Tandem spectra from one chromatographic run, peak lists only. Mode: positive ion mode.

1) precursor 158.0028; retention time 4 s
  153.9558;0.043
  146.9612;0.073
  135.9452;0.062
  128.9506;0.132
  125.0024;1.000
  106.9919;0.477
  97.0075;0.436
  78.9971;0.106
  55.9348;0.126

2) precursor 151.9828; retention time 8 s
  146.9965;0.215
  146.0296;0.183
  130.0166;0.165
  129.0203;0.339
  128.0192;1.000
  118.0348;0.223
  113.9636;0.356
  110.0600;0.361
  105.0032;0.331
  102.9702;0.177
  101.0250;0.169
  100.0243;0.637
  84.9597;0.815
  56.9652;0.175

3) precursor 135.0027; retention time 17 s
  135.0029;0.156
  122.0192;0.335
  120.9809;0.079
  120.0236;0.336
  113.9636;0.045
  113.0189;0.123
  111.0234;0.242
  102.9702;0.203
  99.0033;0.052
  97.0076;0.215
  84.9598;1.000
  62.9821;0.127
  58.0656;0.703
  56.9653;0.141

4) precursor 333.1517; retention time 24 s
  333.1516;1.000
  330.8902;0.036
  322.9238;0.023
  322.3660;0.027
  320.8863;0.076
  319.3827;0.111
  317.3727;0.024
  314.9415;0.023
  311.3733;0.025
  310.3759;0.127
  292.9269;0.024
  227.2011;0.145
  135.0027;0.169
  84.9597;0.065

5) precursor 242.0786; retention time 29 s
  242.0793;1.000
  236.9584;0.084
  219.0179;0.097
  218.9488;0.082
  214.0866;0.072
  212.9391;0.067
  203.9340;0.081
  201.0069;0.112
  196.1330;0.076
  191.9411;0.067
  191.0223;0.154
  173.0121;0.142
  172.9895;0.077
  84.9597;0.313

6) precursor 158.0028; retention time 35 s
  146.9612;0.061
  135.9452;0.045
  128.9506;0.098
  125.0024;1.000
  106.9919;0.460
  97.0076;0.438
  78.9971;0.095
  55.9348;0.092

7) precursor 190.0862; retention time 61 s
  190.0862;0.887
  184.9607;0.225
  175.9555;0.427
  170.9634;0.089
  167.9774;0.048
  166.9502;0.109
  161.9581;0.181
  152.9526;0.047
  121.9660;0.108
  120.9807;0.093
  102.9703;0.190
  84.9598;1.000
  81.0336;0.045
  56.9653;0.114

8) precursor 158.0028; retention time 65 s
  146.9613;0.043
  128.9506;0.082
  125.0025;1.000
  106.9919;0.479
  97.0076;0.436
  78.9971;0.104
  55.9348;0.068

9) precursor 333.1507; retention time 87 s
  333.1516;1.000
  320.8853;0.079
  319.3833;0.079
  314.8792;0.028
  311.8855;0.029
  310.3780;0.082
  302.8962;0.035
  293.8885;0.031
  264.9605;0.023
  227.2009;0.178
  149.0594;0.026
  135.0028;0.142
  84.9597;0.045
  81.8880;0.018

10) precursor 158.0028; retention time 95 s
  146.9612;0.045
  128.9506;0.068
  125.0025;1.000
  106.9919;0.446
  97.0076;0.430
  78.9972;0.089
  55.9349;0.060

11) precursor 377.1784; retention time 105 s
  377.1781;1.000
  354.8848;0.101
  350.8695;0.049
  349.8575;0.039
  348.8593;0.048
  337.8651;0.033
  336.8733;0.090
  331.8555;0.033
  290.8978;0.097
  227.2008;0.464
  144.8700;0.026
  103.0006;0.022
  89.0594;0.023
  84.9597;0.022

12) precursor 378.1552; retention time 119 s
  302.1378;0.121
  290.8962;0.059
  288.1226;0.127
  232.9278;0.062
  229.1054;0.092
  228.2035;0.050
  228.1019;1.000
  227.2004;0.145
  189.1149;0.050
  188.1066;0.210

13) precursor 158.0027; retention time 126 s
  128.9505;0.053
  125.0024;1.000
  106.9918;0.464
  97.0075;0.442
  78.9971;0.094
  55.9348;0.046

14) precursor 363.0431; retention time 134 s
  363.0434;0.513
  354.0615;0.087
  353.0591;1.000
  344.0539;0.067
  335.0479;0.449
  317.0361;0.072
  226.0498;0.126
  208.0393;0.268
  198.0546;0.044
  180.0444;0.072
  84.9582;0.067

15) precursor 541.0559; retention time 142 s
  271.0313;0.621
  156.0113;1.000
  108.0443;0.175
  92.0493;0.072

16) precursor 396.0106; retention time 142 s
  378.8716;0.096
  368.8837;0.061
  363.0105;0.223
  346.0027;0.057
  344.9998;1.000
  326.9885;0.144
  290.0113;0.041
  272.0002;0.063

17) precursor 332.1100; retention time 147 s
  332.1100;1.000
  329.8927;0.018
  320.8849;0.052
  308.9030;0.055
  303.8955;0.054
  290.8960;0.030
  232.9274;0.022
  158.0206;0.012
  149.0597;0.024
  135.0026;0.129
  95.0854;0.018
  84.9598;0.051

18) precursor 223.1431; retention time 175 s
  223.1447;0.081
  201.0091;0.085
  199.9964;0.884
  195.1491;0.072
  194.9911;0.179
  181.9857;0.064
  181.1337;0.059
  177.9567;0.068
  176.9805;1.000
  159.9689;0.079
  155.9747;0.094
  141.9583;0.072
  113.9637;0.107
  84.9598;0.076

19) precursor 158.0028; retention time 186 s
  125.0024;1.000
  106.9918;0.451
  97.0075;0.428
  78.9971;0.090

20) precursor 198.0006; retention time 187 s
  198.0008;0.345
  174.9849;1.000
  158.0027;0.071
  156.9744;0.079
  125.0025;0.146
  106.9919;0.068
  84.9597;0.045

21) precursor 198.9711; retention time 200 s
  184.9605;0.055
  176.9806;0.167
  176.0132;0.188
  175.9843;0.089
  175.9553;0.128
  174.9848;1.000
  158.0029;0.331
  156.9744;0.071
  125.0025;0.784
  106.9919;0.340
  97.0075;0.129
  84.9597;0.160

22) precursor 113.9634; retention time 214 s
  113.9636;0.060
  100.0241;0.047
  96.0080;0.049
  90.9476;0.194
  84.9597;0.085
  80.0345;0.179
  72.9373;0.442
  71.0293;1.000
  70.0290;0.076
  56.9652;0.056

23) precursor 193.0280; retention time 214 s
  174.1123;0.134
  170.0523;0.285
  161.0471;0.403
  156.0111;0.119
  146.9965;0.334
  135.0439;1.000
  129.0206;0.126
  128.9858;0.196
  128.0191;0.671
  108.0443;0.166
  98.0600;0.442
  84.9597;0.270
  58.0656;0.317
  56.9652;0.154

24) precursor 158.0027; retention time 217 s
  125.0024;1.000
  106.9919;0.451
  97.0075;0.456
  78.9971;0.090

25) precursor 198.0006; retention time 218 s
  198.0008;0.335
  176.0132;0.053
  174.9849;1.000
  158.0028;0.103
  156.9743;0.079
  125.0025;0.245
  106.9919;0.103
  97.0075;0.041
  84.9597;0.060

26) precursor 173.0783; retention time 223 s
  173.0784;0.612
  154.1226;0.136
  150.0142;1.000
  132.9028;0.104
  132.0035;0.199
  131.1178;0.117
  128.1068;0.138
  126.0913;0.068
  122.0192;0.686
  114.0913;0.189
  100.0756;0.062
  99.0032;0.112
  86.0964;0.190
  84.9597;0.098

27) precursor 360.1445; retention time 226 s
  360.1442;1.000
  336.9129;0.304
  332.1127;0.064
  324.7262;0.045
  318.9033;0.508
  314.8814;0.368
  314.1013;0.070
  308.9074;0.081
  290.8987;0.074
  286.1072;0.183
  255.0879;0.147
  250.9382;0.062
  246.1107;0.048
  232.9276;0.181

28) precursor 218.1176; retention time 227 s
  218.1186;1.000
  200.9480;0.045
  200.1658;0.039
  200.1279;0.544
  199.9966;0.056
  194.9452;0.039
  191.9413;0.073
  190.0875;0.036
  180.9324;0.045
  172.9530;0.099
  162.0925;0.045
  154.9424;0.036
  149.0119;0.066
  84.9598;0.121

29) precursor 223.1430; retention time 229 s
  223.1430;0.065
  200.9725;0.048
  199.9963;0.945
  194.9910;0.176
  181.9859;0.064
  177.9566;0.051
  177.0064;0.049
  176.9805;1.000
  174.9836;0.048
  159.9692;0.102
  155.9746;0.097
  141.9586;0.079
  113.9637;0.109
  84.9596;0.055

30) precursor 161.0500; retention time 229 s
  161.0501;0.149
  143.9969;0.082
  139.0514;0.114
  138.0340;0.863
  134.0125;0.058
  131.9741;0.095
  126.0438;0.055
  120.9807;0.088
  114.1277;0.079
  113.9636;0.165
  102.9702;0.227
  100.0756;0.073
  84.9597;1.000
  56.9652;0.051

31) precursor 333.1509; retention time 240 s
  333.1516;1.000
  329.8837;0.028
  302.8959;0.031
  298.0849;0.024
  279.7122;0.027
  267.7993;0.028
  255.0827;0.024
  227.2003;0.222
  149.0600;0.037
  135.0027;0.214
  84.9599;0.042
  83.8803;0.019
  55.0100;0.018
  53.9887;0.018

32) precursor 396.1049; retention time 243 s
  396.1055;1.000
  386.8837;0.108
  378.8702;0.572
  368.8792;0.444
  350.8747;0.278
  89.0599;0.113
  74.8938;0.060
  67.0090;0.053

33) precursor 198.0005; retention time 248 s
  198.0007;0.377
  179.9901;0.042
  176.0131;0.093
  175.9554;0.045
  174.9848;1.000
  158.0028;0.162
  156.9744;0.080
  125.0024;0.342
  106.9918;0.174
  97.0076;0.052
  84.9597;0.067

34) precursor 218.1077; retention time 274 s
  218.1092;0.471
  200.1647;0.069
  200.1279;1.000
  199.9971;0.066
  191.9412;0.066
  190.0861;0.084
  180.9315;0.115
  172.9532;0.158
  154.9418;0.063
  149.0120;0.080
  84.9596;0.192

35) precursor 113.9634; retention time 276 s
  100.0242;0.056
  90.9476;0.075
  80.0345;0.177
  72.9373;0.166
  71.0293;1.000
  70.0290;0.047
  62.0241;0.040

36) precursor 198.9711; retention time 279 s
  184.9603;0.050
  176.9804;0.109
  176.0132;0.222
  175.9844;0.042
  175.9554;0.091
  174.9848;0.436
  158.0028;0.423
  125.0024;1.000
  106.9918;0.439
  97.0075;0.161
  84.9597;0.128
  78.9971;0.045
  74.0966;0.041

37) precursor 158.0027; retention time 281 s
  125.0024;1.000
  106.9918;0.421
  102.0912;0.046
  97.0075;0.437
  78.9971;0.077

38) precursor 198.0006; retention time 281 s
  198.0007;0.401
  184.9605;0.043
  179.9898;0.045
  176.0131;0.152
  175.9555;0.061
  174.9848;1.000
  170.1173;0.041
  158.0028;0.269
  156.9744;0.081
  125.0024;0.568
  106.9919;0.260
  97.0075;0.087
  84.9597;0.113

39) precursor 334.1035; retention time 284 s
  334.1049;1.000
  306.1713;0.021
  306.0740;0.022
  302.1362;0.025
  290.8964;0.033
  288.1230;0.156
  274.1455;0.026
  228.2047;0.023
  227.2003;0.100
  200.1070;0.019
  199.8636;0.017
  158.9269;0.017
  90.9766;0.091
  70.9724;0.017

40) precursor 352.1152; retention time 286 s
  352.1152;1.000
  334.1048;0.164
  329.8859;0.023
  320.8793;0.028
  288.9272;0.083
  103.0217;0.016
  102.0913;0.015
  90.9765;0.101
  84.9597;0.060

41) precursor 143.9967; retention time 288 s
  122.0191;0.095
  121.9661;0.358
  120.9807;0.060
  120.0235;0.082
  102.9702;0.183
  99.0440;0.045
  98.0963;0.040
  88.0231;0.344
  84.9597;1.000
  79.0180;0.716
  70.0128;0.112
  62.9294;0.058
  56.9652;0.113

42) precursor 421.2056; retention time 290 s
  421.2032;1.000
  380.9057;0.155
  310.9580;0.050
  260.2452;0.055
  227.2003;0.738
  124.8514;0.054
  90.9762;0.076
  82.9023;0.041

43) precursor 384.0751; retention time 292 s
  384.0754;1.000
  346.0969;0.163
  334.0972;0.034
  332.8918;0.197
  328.0849;0.160
  322.3680;0.021
  316.0852;0.255
  315.8809;0.026
  314.8812;0.429
  310.0740;0.030
  296.8712;0.094
  292.0842;0.023
  268.0958;0.037
  89.0597;0.027

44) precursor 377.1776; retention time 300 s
  377.1779;1.000
  354.8830;0.026
  308.9071;0.365
  290.8959;0.503
  231.0994;0.026
  228.2029;0.038
  227.2007;0.619

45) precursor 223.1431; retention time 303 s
  223.1429;0.081
  200.9724;0.085
  199.9964;0.874
  195.1491;0.054
  194.9912;0.155
  181.9859;0.058
  177.9564;0.079
  176.9807;1.000
  159.9691;0.160
  156.9825;0.043
  155.9745;0.154
  141.9586;0.109
  131.9741;0.073
  113.9637;0.179

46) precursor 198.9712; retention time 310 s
  184.9606;0.057
  176.9808;0.117
  176.0130;0.259
  175.9554;0.089
  174.9849;0.289
  158.0028;0.424
  128.9507;0.058
  125.0025;1.000
  106.9919;0.426
  97.0075;0.147
  84.9598;0.152
  74.0966;0.061

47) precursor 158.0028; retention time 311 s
  125.0024;1.000
  112.1120;0.045
  106.9919;0.422
  97.0075;0.457
  78.9971;0.076

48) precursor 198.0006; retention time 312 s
  198.0008;0.393
  184.9601;0.065
  176.0130;0.219
  175.9561;0.089
  174.9848;1.000
  170.1178;0.077
  163.9624;0.090
  158.0027;0.358
  156.9743;0.071
  125.0025;0.770
  106.9919;0.364
  97.0075;0.137
  84.9598;0.172

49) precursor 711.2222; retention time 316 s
  416.1014;0.258
  399.0941;0.086
  398.0910;1.000
  370.0599;0.050
  334.0957;0.046
  316.0852;0.155

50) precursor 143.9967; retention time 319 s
  122.0191;0.093
  121.9660;0.430
  120.9807;0.074
  120.0235;0.065
  103.9554;0.048
  102.9701;0.173
  99.0439;0.044
  98.0963;0.047
  88.0231;0.417
  84.9597;0.771
  79.0180;1.000
  70.0128;0.167
  62.9294;0.070
  56.9652;0.130

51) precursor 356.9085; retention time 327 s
  320.8585;0.045
  292.8963;0.044
  288.9224;0.158
  220.9344;0.617
  90.9766;1.000

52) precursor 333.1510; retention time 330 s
  333.1516;1.000
  270.7534;0.025
  236.9658;0.055
  227.2002;0.267
  149.0596;0.032
  135.0025;0.305
  60.9658;0.020
  57.0706;0.020

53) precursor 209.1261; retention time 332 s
  209.1263;0.097
  186.9648;0.086
  184.9691;0.054
  145.0004;0.050
  143.9968;0.306
  125.9862;0.130
  120.9808;0.078
  102.9702;0.211
  84.9598;1.000

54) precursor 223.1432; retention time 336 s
  223.1430;0.090
  200.9968;0.060
  200.9723;0.126
  199.9963;0.938
  195.1488;0.052
  194.9910;0.198
  181.9857;0.076
  177.9564;0.103
  176.9806;1.000
  159.9693;0.165
  155.9746;0.179
  141.9586;0.161
  131.9742;0.087
  113.9636;0.170

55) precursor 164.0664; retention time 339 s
  164.0703;0.148
  140.0294;0.117
  131.9742;0.099
  121.0647;0.160
  120.0255;0.127
  118.0348;0.449
  113.9636;0.191
  111.0203;0.074
  101.0252;0.078
  100.0242;1.000
  84.9597;0.176
  82.0138;0.151
  72.9374;0.072
  56.9652;0.130

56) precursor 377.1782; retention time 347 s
  377.1783;1.000
  336.8682;0.034
  336.1210;0.219
  308.9067;0.400
  290.8962;0.411
  229.8495;0.033
  227.2005;0.819

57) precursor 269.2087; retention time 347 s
  269.2086;1.000
  219.0177;0.054
  204.9326;0.049
  190.9147;0.054
  137.9587;0.028
  84.9598;0.110
  81.0701;0.032
  80.9962;0.026

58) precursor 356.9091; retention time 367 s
  320.8586;0.075
  288.9216;0.181
  220.9346;0.582
  90.9766;1.000

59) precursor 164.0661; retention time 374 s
  140.0298;0.103
  131.9741;0.078
  122.0600;0.066
  121.0648;0.250
  120.0252;0.094
  118.0348;0.323
  113.9637;0.189
  111.0202;0.153
  102.0146;0.065
  100.0243;1.000
  84.9595;0.079
  82.0138;0.145
  57.0339;0.066
  56.9652;0.120

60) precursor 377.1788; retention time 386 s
  377.1781;1.000
  336.1206;0.197
  308.9068;0.300
  290.8957;0.394
  227.2005;0.864

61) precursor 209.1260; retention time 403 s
  209.1262;0.156
  186.9649;0.048
  164.1069;0.052
  145.0004;0.042
  143.9967;0.353
  125.9862;0.142
  120.9805;0.086
  112.0757;0.053
  102.9702;0.225
  85.9631;0.042
  84.9598;1.000

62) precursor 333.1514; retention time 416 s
  333.1516;1.000
  227.2003;0.278
  206.1087;0.020
  135.0025;0.273

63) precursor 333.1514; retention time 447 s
  333.1518;1.000
  309.8747;0.049
  291.8640;0.039
  286.8613;0.052
  246.8582;0.057
  227.2005;0.284
  149.0588;0.027
  135.0027;0.183
  129.9881;0.039
  109.1011;0.025
  107.0579;0.027

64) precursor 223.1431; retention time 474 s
  223.1429;0.111
  200.9722;0.699
  177.9564;0.645
  174.9932;0.201
  159.9691;0.165
  159.9463;0.079
  156.9827;0.333
  155.9747;1.000
  153.9591;0.080
  141.9586;0.112
  137.9639;0.189
  132.9586;0.165
  131.9744;0.072
  113.9636;0.159

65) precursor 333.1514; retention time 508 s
  333.1517;1.000
  309.8774;0.037
  291.8652;0.036
  286.8594;0.047
  227.2001;0.181
  183.8104;0.032
  149.0591;0.040
  129.9875;0.193
  112.0496;0.025
  68.0571;0.019
  63.9407;0.020
  62.9821;0.030

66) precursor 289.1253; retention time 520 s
  289.1247;1.000
  184.8895;0.080
  130.9948;0.033
  107.9663;0.054
  90.9766;0.177

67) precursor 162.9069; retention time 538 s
  162.9070;1.000
  121.0646;0.824
  52.0352;0.330

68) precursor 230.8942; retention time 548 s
  212.1277;0.041
  185.8891;0.045
  184.8889;1.000
  90.9765;0.047

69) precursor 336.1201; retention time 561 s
  336.1204;0.910
  226.9510;0.354
  216.1738;0.060
  200.8627;0.091
  187.0633;0.063
  158.9639;0.484
  150.9960;0.056
  137.0104;0.057
  132.9878;0.056
  90.9766;1.000
  82.9336;0.059

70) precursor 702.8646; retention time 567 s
  622.5636;0.047
  362.9250;0.083
  226.9514;1.000
  158.9642;0.671
  90.9765;0.594
  59.0496;0.156

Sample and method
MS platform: Q Exactive
Study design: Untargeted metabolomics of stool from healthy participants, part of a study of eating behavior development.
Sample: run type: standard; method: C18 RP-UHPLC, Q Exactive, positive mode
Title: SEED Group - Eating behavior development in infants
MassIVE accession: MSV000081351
